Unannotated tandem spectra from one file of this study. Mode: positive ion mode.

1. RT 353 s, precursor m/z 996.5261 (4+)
mz|I(rel)
301.0162|1.00
301.0499|0.97
316.0919|0.70
418.1487|0.64
460.6743|0.74
930.4913|0.74
1041.5146|0.65
1357.4349|0.74
1721.8655|0.73
2489.3230|0.83

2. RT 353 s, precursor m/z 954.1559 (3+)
mz|I(rel)
301.0218|1.00
525.3694|0.48
526.3663|0.84
527.3659|0.40
622.4313|0.31
632.2310|0.31
1733.3510|0.31
2717.4919|0.38

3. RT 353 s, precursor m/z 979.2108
mz|I(rel)
496.4966|0.99
540.2470|1.00

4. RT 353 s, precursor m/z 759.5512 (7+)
mz|I(rel)
387.1848|1.00
415.0452|0.41
575.5031|0.45
1875.5669|0.47
2204.4985|0.46

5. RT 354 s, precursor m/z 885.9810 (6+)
mz|I(rel)
387.1848|1.00
1188.3446|0.64
1199.3262|0.79
1985.3201|0.75
3992.8237|0.71

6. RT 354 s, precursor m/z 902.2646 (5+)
mz|I(rel)
489.4004|0.86
505.1227|1.00
1812.0061|0.88
2240.3760|0.99
3362.6807|0.93
3553.8359|0.96

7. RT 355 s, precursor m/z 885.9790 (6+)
mz|I(rel)
387.1848|1.00
720.9578|0.64
1089.6696|0.69
1090.7129|0.63
1336.8936|0.63
1459.4901|0.66
1477.6748|0.73
1712.3938|0.67
1834.4026|0.63
1858.9365|0.64
2268.8767|0.63
2852.6619|0.66
3083.4868|0.66
3364.3560|0.70
3556.3389|0.76
4350.4980|0.67
4597.4204|0.63
5114.5098|0.63

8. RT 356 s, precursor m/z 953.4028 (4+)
mz|I(rel)
261.1285|0.49
278.4673|0.15
301.0330|0.46
348.0727|0.47
440.2168|0.19
525.3704|1.00
526.3793|0.55
946.6967|0.19
955.4181|0.16
1077.2655|0.19

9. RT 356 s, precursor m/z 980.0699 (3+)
mz|I(rel)
221.3170|0.27
301.0386|1.00
303.5323|0.28
435.3495|0.33
505.4030|0.28
2396.7881|0.36

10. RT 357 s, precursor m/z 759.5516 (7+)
mz|I(rel)
387.1848|1.00
415.0361|0.43
547.9170|0.38
579.3460|0.44
2500.9631|0.48
2995.7078|0.49

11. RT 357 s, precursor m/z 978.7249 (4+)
mz|I(rel)
301.0386|0.77
387.9794|0.25
412.1826|0.28
432.2169|0.39
449.2065|0.29
451.2267|0.55
469.2411|0.29
565.2094|0.29
567.2198|0.50
842.6896|0.32
881.5356|1.00
881.7324|0.28
1285.2317|0.30
3300.5469|0.32

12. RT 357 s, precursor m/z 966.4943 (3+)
mz|I(rel)
201.0669|0.49
201.1251|0.64
211.1452|0.43
212.1036|0.40
213.0886|0.50
215.1403|0.43
216.0988|0.78
227.1008|0.56
230.1137|0.66
240.1351|0.48
248.1227|1.00
270.1433|0.42
283.1447|0.55
301.0106|0.58
301.0498|0.62
398.2107|0.43
416.2094|0.55
440.2167|0.57

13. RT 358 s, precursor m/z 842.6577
mz|I(rel)
145.1014|0.02
163.1422|0.03
203.1732|0.02
209.1337|0.02
216.1835|0.02
217.1905|0.05
227.1447|0.02
231.2039|0.03
245.1535|0.06
245.2193|0.02
323.2697|0.04
341.2788|0.07
358.2812|0.23
359.2880|1.00
360.2911|0.14
377.3015|0.36
378.3022|0.06

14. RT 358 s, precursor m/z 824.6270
mz|I(rel)
145.1015|0.04
163.1421|0.04
203.1734|0.03
209.1338|0.03
216.1835|0.03
217.1903|0.07
219.2041|0.02
227.1445|0.04
231.2038|0.05
245.1537|0.07
245.2191|0.04
247.1685|0.03
258.2263|0.03
323.2696|0.04
341.2787|0.06
358.2812|0.20
359.2880|1.00
377.3014|0.15

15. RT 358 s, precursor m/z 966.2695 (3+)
mz|I(rel)
201.1220|0.73
211.1452|0.46
212.1036|0.53
216.0988|0.75
216.1363|0.43
223.1091|0.53
227.1044|0.76
230.1137|0.49
240.1351|0.72
248.1227|1.00
276.1374|0.45
283.1447|0.75
301.0554|0.75
398.2022|0.40
416.2094|0.74
429.1847|0.40
440.2167|0.55
1637.8604|0.37

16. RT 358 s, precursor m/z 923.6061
mz|I(rel)
70.0657|0.04
84.0809|0.03
86.0972|0.05
163.1424|0.03
184.0731|0.03
209.1308|0.03
217.1861|0.05
245.1544|0.05
339.2921|0.06
341.2774|0.07
358.2808|0.20
359.2884|1.00
360.2921|0.17
377.3017|0.36
378.3029|0.07
404.1712|0.04
423.1963|0.04
455.1829|0.03

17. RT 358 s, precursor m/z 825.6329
mz|I(rel)
145.1016|0.04
163.1421|0.03
203.1738|0.04
209.1340|0.03
216.1838|0.03
217.1906|0.07
227.1451|0.04
231.2037|0.05
245.1537|0.06
245.2195|0.04
258.2266|0.03
323.2640|0.05
341.2788|0.07
358.2812|0.17
359.2882|1.00
360.2916|0.15
377.3018|0.14
378.3025|0.03

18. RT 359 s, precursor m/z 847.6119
mz|I(rel)
435.3004|1.00
436.3062|0.15

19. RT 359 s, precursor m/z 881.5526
mz|I(rel)
174.9892|0.23
185.0094|0.16
203.0209|0.24
392.1807|0.33
393.1837|0.38
411.1880|0.19
412.2010|0.40
413.2084|0.43
414.2026|0.32
430.2072|0.24
431.2150|0.31
432.2160|0.49
433.2207|0.32
448.2055|0.59
449.2159|1.00
450.2197|0.38
451.2262|0.56
469.2425|0.27

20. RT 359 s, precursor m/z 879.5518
mz|I(rel)
294.3130|0.16
312.3257|0.07
391.1667|0.06
408.1695|0.06
409.1805|0.12
410.1857|0.28
411.1966|0.21
412.2008|1.00
413.2087|0.38
429.2046|0.11
430.2083|0.45
431.2160|0.38
432.2171|0.06
448.2269|0.16
449.2275|0.25
453.2280|0.06
466.2328|0.09
467.2406|0.11

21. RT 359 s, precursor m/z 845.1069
mz|I(rel)
217.1870|0.07
218.1935|0.04
231.2050|0.04
245.1539|0.05
246.1581|0.05
323.2643|0.04
324.2707|0.04
341.2785|0.05
342.2825|0.07
343.2852|0.04
358.2814|0.15
359.2882|0.84
360.2921|1.00
361.2924|0.48
377.3016|0.20
378.3028|0.35
379.3081|0.20
451.2737|0.04

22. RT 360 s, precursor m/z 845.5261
mz|I(rel)
163.1423|0.04
217.1872|0.07
218.1940|0.04
231.2041|0.03
245.1548|0.04
246.1596|0.05
324.2700|0.04
341.2789|0.04
342.2834|0.06
358.2807|0.14
359.2882|0.77
360.2920|1.00
361.2926|0.48
362.2966|0.05
377.3015|0.18
378.3030|0.31
379.3084|0.19
451.2727|0.03

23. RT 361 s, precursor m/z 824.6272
mz|I(rel)
145.1009|0.04
163.1414|0.03
203.1727|0.03
209.1332|0.03
216.1830|0.03
217.1896|0.07
227.1439|0.04
231.2032|0.05
245.1530|0.07
245.2184|0.03
247.1681|0.02
258.2299|0.03
261.1863|0.02
323.2692|0.04
341.2783|0.06
358.2808|0.21
359.2875|1.00
377.3011|0.15

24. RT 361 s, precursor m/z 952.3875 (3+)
mz|I(rel)
209.4754|0.08
215.9590|0.12
227.1044|0.08
261.1278|0.36
271.9830|0.16
273.9778|0.10
288.1561|0.08
301.0330|0.24
310.7313|0.07
348.0727|0.19
356.3818|0.07
359.2884|0.10
440.2167|0.11
524.3626|0.08
525.3684|1.00
538.2440|0.08
539.2643|0.10
1898.7117|0.08

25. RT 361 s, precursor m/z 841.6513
mz|I(rel)
163.1418|0.02
216.1830|0.02
217.1898|0.05
227.1441|0.03
231.2037|0.03
245.1531|0.05
245.2185|0.02
323.2688|0.03
341.2787|0.06
358.2811|0.26
359.2879|1.00
377.3014|0.37

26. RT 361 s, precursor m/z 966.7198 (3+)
mz|I(rel)
199.0741|0.28
201.1220|0.29
212.1036|0.35
215.1369|0.32
216.0988|0.46
223.1091|0.53
227.1008|0.48
229.1201|0.30
240.1351|0.31
248.1227|0.63
270.1433|0.39
283.1396|0.44
301.0330|1.00
346.3156|0.28
398.2022|0.31
416.2186|0.66
440.2168|0.32
739.3399|0.34

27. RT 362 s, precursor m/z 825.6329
mz|I(rel)
145.1017|0.03
163.1424|0.04
203.1733|0.03
209.1338|0.03
216.1833|0.03
217.1872|0.08
227.1447|0.03
231.2041|0.05
245.1536|0.06
245.2193|0.04
258.2258|0.03
323.2637|0.05
341.2785|0.06
358.2813|0.16
359.2882|1.00
360.2916|0.17
377.3019|0.14
378.3021|0.03

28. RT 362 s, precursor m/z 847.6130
mz|I(rel)
435.3004|1.00
436.3062|0.15

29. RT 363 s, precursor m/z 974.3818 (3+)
mz|I(rel)
213.0886|0.09
261.1285|0.32
262.6069|0.09
301.0218|0.35
348.0727|0.24
445.2872|0.13
547.3519|1.00
548.3578|0.18
561.9203|0.22
562.9227|0.13
568.2362|0.09
1484.2211|0.10
1785.5540|0.10

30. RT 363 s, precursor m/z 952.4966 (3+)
mz|I(rel)
212.1036|0.10
216.0954|0.07
223.1091|0.07
243.1187|0.07
261.1287|0.28
271.9830|0.09
288.1561|0.10
301.0106|0.11
301.0498|0.13
348.0727|0.18
423.3087|0.08
440.2167|0.08
478.9928|0.07
525.3690|1.00
526.3792|0.17
540.2335|0.07
708.9528|0.06
740.5932|0.06

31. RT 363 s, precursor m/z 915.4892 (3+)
mz|I(rel)
264.2685|0.29
274.0946|0.26
282.2768|1.00
283.2777|0.13
301.0330|0.53
361.2779|0.22
367.6490|0.12
503.6754|0.13
517.1297|0.13
1663.7078|0.14

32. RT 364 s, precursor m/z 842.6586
mz|I(rel)
163.1419|0.03
203.1729|0.02
209.1316|0.02
217.1878|0.05
227.1424|0.03
231.2042|0.03
245.1542|0.06
245.2189|0.03
323.2645|0.04
341.2790|0.07
358.2816|0.23
359.2883|1.00
360.2914|0.16
377.3018|0.36
378.3037|0.06

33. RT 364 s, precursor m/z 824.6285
mz|I(rel)
145.1018|0.03
163.1424|0.03
203.1736|0.03
209.1339|0.03
216.1835|0.03
217.1906|0.07
227.1412|0.03
231.2039|0.04
245.1543|0.06
245.2198|0.03
247.1683|0.03
258.2263|0.03
273.1860|0.02
323.2641|0.04
341.2791|0.06
358.2813|0.21
359.2882|1.00
377.3016|0.15

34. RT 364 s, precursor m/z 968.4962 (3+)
mz|I(rel)
201.0700|0.54
216.0988|0.66
223.0233|0.39
229.5078|0.41
301.0162|1.00
301.0554|0.94
1049.5349|0.44
1129.6606|0.47
2855.1167|0.58

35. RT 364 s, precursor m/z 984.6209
mz|I(rel)
70.0657|1.00
72.0814|0.63
84.0453|0.32
84.0809|0.96
86.0970|0.96
88.0392|0.32
104.1076|0.35
120.0815|0.71
129.1019|0.82
184.0732|0.76
293.2909|0.26
301.0161|0.52
301.0553|0.53
374.1434|0.27
516.2092|0.26

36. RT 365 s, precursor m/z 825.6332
mz|I(rel)
145.1017|0.04
163.1423|0.03
203.1736|0.04
209.1311|0.02
216.1838|0.03
217.1871|0.07
227.1444|0.03
231.2041|0.05
245.1540|0.06
245.2192|0.04
258.2262|0.03
323.2634|0.04
341.2787|0.06
358.2810|0.17
359.2882|1.00
360.2917|0.17
377.3016|0.14
378.3021|0.03

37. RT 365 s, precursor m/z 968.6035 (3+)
mz|I(rel)
201.1220|0.40
216.0988|0.52
226.1193|0.43
229.9152|0.34
248.1227|0.52
258.8469|0.37
301.0386|1.00
374.5556|0.38
1045.0961|0.50
1274.2231|0.46

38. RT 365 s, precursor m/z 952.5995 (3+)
mz|I(rel)
211.1419|0.07
216.0988|0.08
261.1285|0.27
273.9778|0.08
288.1508|0.07
290.6826|0.06
301.0218|0.13
348.0727|0.21
384.8401|0.07
423.2993|0.11
525.3697|1.00
526.3663|0.21
1519.7108|0.07

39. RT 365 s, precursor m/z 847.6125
mz|I(rel)
59.0501|0.03
71.0859|0.05
84.0817|0.02
86.0966|0.04
184.0734|0.05
301.0217|0.02
435.3003|1.00
436.3062|0.18

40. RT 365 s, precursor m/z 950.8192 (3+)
mz|I(rel)
195.9601|0.18
203.2205|0.17
215.9556|0.17
226.1558|0.16
228.1293|0.16
241.0846|0.19
261.1285|0.40
271.9830|0.34
301.0386|0.49
332.8172|0.17
523.3571|1.00
538.2440|0.25
551.8342|0.16
750.4261|0.16
1102.8392|0.19
1238.6104|0.18
1623.0190|0.17

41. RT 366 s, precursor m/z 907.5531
mz|I(rel)
70.0657|0.46
84.0809|0.49
86.0970|0.84
99.9414|0.28
110.0709|0.35
120.0815|0.39
125.0009|0.34
129.1034|0.47
130.0503|0.42
184.0732|1.00
301.0217|0.52
301.0553|0.48
327.3135|0.31
366.1401|0.29
404.1712|0.35
423.1964|0.44
455.1830|0.31
762.8026|0.28

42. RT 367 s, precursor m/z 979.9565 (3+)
mz|I(rel)
264.2686|0.60
282.4657|0.43
301.0442|1.00
433.2218|0.51
451.2267|0.38
828.8907|0.42
1286.1719|0.41
1836.9353|0.46
1935.7483|0.42

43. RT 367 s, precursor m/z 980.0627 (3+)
mz|I(rel)
204.0878|0.51
264.2686|0.41
275.8323|0.28
301.0498|1.00
306.3448|0.36
383.7241|0.35
526.3144|0.35
603.5672|0.33
881.5356|0.36

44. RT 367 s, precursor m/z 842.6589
mz|I(rel)
70.0657|0.03
84.0809|0.02
86.0970|0.03
145.1016|0.02
184.0737|0.05
216.1839|0.02
217.1872|0.05
231.2042|0.03
245.1535|0.05
245.2198|0.03
301.0385|0.05
323.2639|0.03
341.2794|0.06
358.2820|0.21
359.2885|1.00
360.2928|0.16
377.3026|0.31
378.3030|0.05

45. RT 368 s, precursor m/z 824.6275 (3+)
mz|I(rel)
184.0732|0.03
217.1870|0.04
227.1417|0.02
231.2041|0.02
245.1538|0.06
245.2190|0.02
323.2637|0.04
341.2785|0.07
358.2816|0.22
359.2884|1.00
377.3020|0.25

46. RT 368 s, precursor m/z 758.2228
mz|I(rel)
60.0815|0.04
86.0971|0.21
124.9994|0.12
184.0731|1.00

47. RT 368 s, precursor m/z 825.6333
mz|I(rel)
145.1015|0.04
163.1425|0.03
203.1738|0.04
209.1311|0.03
216.1841|0.03
217.1873|0.08
227.1448|0.03
231.2044|0.05
245.1535|0.07
245.2190|0.03
258.2264|0.03
323.2634|0.04
341.2784|0.06
358.2814|0.17
359.2883|1.00
360.2919|0.15
377.3020|0.14
378.3024|0.03

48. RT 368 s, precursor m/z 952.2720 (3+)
mz|I(rel)
216.0988|0.08
217.9487|0.06
252.0197|0.06
261.1273|0.33
301.0274|0.15
301.0610|0.06
341.3063|0.08
348.0727|0.21
423.2993|0.08
499.7188|0.06
523.3586|0.07
524.3626|0.11
525.3680|1.00
526.3792|0.12
531.7352|0.08
839.8344|0.06
872.4468|0.06
1827.7574|0.08

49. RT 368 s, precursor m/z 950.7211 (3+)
mz|I(rel)
215.9590|0.22
216.0988|0.15
241.0806|0.17
261.1285|0.21
271.9830|0.28
301.0162|0.19
301.0498|0.31
318.7570|0.16
348.0657|0.26
523.3586|1.00
524.3626|0.27
872.8619|0.17
1126.3257|0.14

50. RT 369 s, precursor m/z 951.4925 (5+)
mz|I(rel)
348.0714|0.32
423.2993|0.12
525.3679|1.00
526.3788|0.30
540.2470|0.05
793.9403|0.06
955.3864|0.07
2648.2805|0.06

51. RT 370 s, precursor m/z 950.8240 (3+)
mz|I(rel)
200.2979|0.12
261.1285|0.26
271.9830|0.23
301.0218|0.22
301.0498|0.16
348.0727|0.15
432.7285|0.10
435.0570|0.11
523.3597|1.00
524.3626|0.30
701.0357|0.12
983.9724|0.11
2563.7488|0.12

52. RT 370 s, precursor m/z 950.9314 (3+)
mz|I(rel)
199.0711|0.11
261.1240|0.30
276.5665|0.11
286.7018|0.10
290.3158|0.13
301.0386|0.35
348.0727|0.17
421.2871|0.10
491.0316|0.12
523.3573|1.00
524.3626|0.22
601.3923|0.11
704.6964|0.11
706.7089|0.13
2852.8252|0.13

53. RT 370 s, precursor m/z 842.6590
mz|I(rel)
70.0657|0.04
81.0704|0.04
84.0817|0.03
86.0970|0.08
89.0607|0.03
133.0646|0.06
184.0728|0.23
203.1737|0.04
217.1872|0.06
245.1538|0.04
301.0385|0.09
323.2701|0.05
341.2791|0.09
358.2827|0.25
359.2882|1.00
360.2922|0.13
377.3016|0.33
378.3030|0.07

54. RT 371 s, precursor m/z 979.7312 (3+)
mz|I(rel)
264.2686|0.37
274.3725|0.35
301.0386|1.00
313.8773|0.35
431.3692|0.34

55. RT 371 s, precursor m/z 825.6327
mz|I(rel)
86.0970|0.03
133.1009|0.03
145.1016|0.04
163.1424|0.03
184.0728|0.08
203.1737|0.03
217.1876|0.09
231.2039|0.05
245.1527|0.07
245.2198|0.04
247.1688|0.03
258.2265|0.03
323.2664|0.04
341.2785|0.05
358.2817|0.17
359.2884|1.00
360.2926|0.17
377.3018|0.14

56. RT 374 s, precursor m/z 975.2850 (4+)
mz|I(rel)
274.9149|0.07
301.0106|0.08
301.0443|0.18
321.5736|0.08
348.0727|0.27
445.2872|0.11
478.1724|0.08
526.0424|0.06
547.3530|1.00
548.3578|0.25
1111.6992|0.07
1671.0167|0.08
2978.0090|0.08

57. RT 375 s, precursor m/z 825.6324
mz|I(rel)
86.0970|0.03
119.0862|0.05
145.0998|0.04
184.0730|0.12
203.1737|0.04
216.1840|0.03
217.1860|0.07
227.1448|0.03
231.2042|0.04
245.1538|0.07
247.1688|0.03
306.2921|0.08
323.2639|0.04
341.2790|0.07
358.2835|0.13
359.2881|1.00
360.2912|0.14
377.3015|0.14

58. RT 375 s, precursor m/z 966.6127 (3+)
mz|I(rel)
223.1091|0.34
282.4911|0.30
301.0442|1.00
906.9084|0.30
951.4990|0.32
1353.0431|0.33
1543.2579|0.33
1891.0964|0.32

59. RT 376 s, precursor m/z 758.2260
mz|I(rel)
60.0814|0.05
86.0970|0.22
124.9992|0.12
184.0729|1.00

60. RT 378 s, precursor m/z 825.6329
mz|I(rel)
101.0608|0.03
145.1013|0.05
159.1159|0.03
184.0727|0.08
203.1737|0.03
216.1839|0.03
217.1898|0.08
227.1438|0.04
231.2042|0.05
245.1534|0.08
245.2198|0.03
258.2265|0.03
323.2701|0.03
341.2769|0.07
358.2804|0.17
359.2874|1.00
360.2910|0.17
377.3017|0.15

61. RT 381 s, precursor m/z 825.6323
mz|I(rel)
81.0704|0.04
86.0970|0.06
145.1016|0.04
159.1159|0.03
163.1424|0.04
184.0730|0.14
217.1907|0.06
227.1411|0.04
231.2042|0.04
245.1538|0.06
245.2198|0.04
259.2317|0.03
323.2701|0.04
341.2791|0.07
358.2801|0.14
359.2874|1.00
360.2924|0.13
377.3017|0.14

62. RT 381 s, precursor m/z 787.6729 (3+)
mz|I(rel)
184.0733|1.00
185.0772|0.05
186.0787|0.02
301.0274|0.03
603.5314|0.04

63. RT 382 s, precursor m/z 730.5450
mz|I(rel)
57.0705|0.02
60.0815|0.05
69.0704|0.03
86.0969|0.22
95.0858|0.02
104.1076|0.03
119.0862|0.03
125.0005|0.10
184.0727|1.00
282.2820|0.08
301.0497|0.03
316.3205|0.10
437.1981|0.02

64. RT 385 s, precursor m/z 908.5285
mz|I(rel)
86.0970|0.17
104.1076|0.04
124.9991|0.07
184.0730|1.00
185.0772|0.04
301.0497|0.02

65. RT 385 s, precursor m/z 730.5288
mz|I(rel)
57.0705|0.02
60.0815|0.05
86.0971|0.21
104.1076|0.03
119.0862|0.04
124.9994|0.11
184.0731|1.00
185.0772|0.03
301.0273|0.03
316.3205|0.10

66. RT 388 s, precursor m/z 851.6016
mz|I(rel)
86.0973|0.05
101.0597|0.02
184.0731|0.16
301.0329|0.04
437.1886|1.00
437.2668|0.02
438.2003|0.15
851.6091|0.05

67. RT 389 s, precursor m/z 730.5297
mz|I(rel)
60.0814|0.04
86.0969|0.19
104.1076|0.03
125.0008|0.10
184.0728|1.00
185.0772|0.03
301.0441|0.03

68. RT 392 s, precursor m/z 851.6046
mz|I(rel)
59.0501|0.03
60.0815|0.04
71.0860|0.04
81.0704|0.04
84.0809|0.03
86.0971|0.13
95.0868|0.03
101.0608|0.03
104.1076|0.03
124.9994|0.06
126.9298|0.03
184.0730|0.54
301.0161|0.08
303.1182|0.04
437.1196|0.03
437.1885|1.00
438.2027|0.17
851.6151|0.21

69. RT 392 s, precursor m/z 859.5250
mz|I(rel)
60.0810|0.03
67.0549|0.05
71.0860|0.03
79.0550|0.03
81.0704|0.05
86.0971|0.25
91.0541|0.04
93.0700|0.03
95.0858|0.04
104.1076|0.05
105.0710|0.03
119.0862|0.03
124.9995|0.11
184.0732|1.00
185.0772|0.06
207.9991|0.04
301.0441|0.06
643.4183|0.02

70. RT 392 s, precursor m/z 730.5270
mz|I(rel)
60.0817|0.04
81.0704|0.02
86.0971|0.21
104.1064|0.02
124.9995|0.11
184.0731|1.00
185.0772|0.03
301.0217|0.03

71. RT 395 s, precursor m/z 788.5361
mz|I(rel)
60.0815|0.05
86.0971|0.23
104.1078|0.02
124.9994|0.13
184.0731|1.00
185.0773|0.06

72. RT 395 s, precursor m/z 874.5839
mz|I(rel)
69.0704|0.02
71.0738|0.02
71.0860|0.04
86.0969|0.23
95.0858|0.04
104.1076|0.03
125.0003|0.11
184.0728|1.00
185.0772|0.05
264.2684|0.03
301.0217|0.04
301.0609|0.03
337.2740|0.03

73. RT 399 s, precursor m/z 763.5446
mz|I(rel)
59.0498|0.03
60.0815|0.04
86.0972|0.21
87.0997|0.02
124.9994|0.13
184.0731|1.00
185.0775|0.08
186.0782|0.03
763.5495|0.20

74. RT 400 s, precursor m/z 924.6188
mz|I(rel)
81.0704|0.02
85.0290|1.00
86.0326|0.11
86.0970|0.04
87.0334|0.02
104.1076|0.03
125.0008|0.02
147.1208|0.02
184.0725|0.12
263.0450|0.07
319.1116|0.09
341.2723|0.03
342.2694|0.03
375.1709|0.16
403.3603|0.22
404.3630|0.22
405.3601|0.03
431.2344|0.04

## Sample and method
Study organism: Rattus norvegicus
Mass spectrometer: Thermo Q Exactive HF-X Orbitrap
Method: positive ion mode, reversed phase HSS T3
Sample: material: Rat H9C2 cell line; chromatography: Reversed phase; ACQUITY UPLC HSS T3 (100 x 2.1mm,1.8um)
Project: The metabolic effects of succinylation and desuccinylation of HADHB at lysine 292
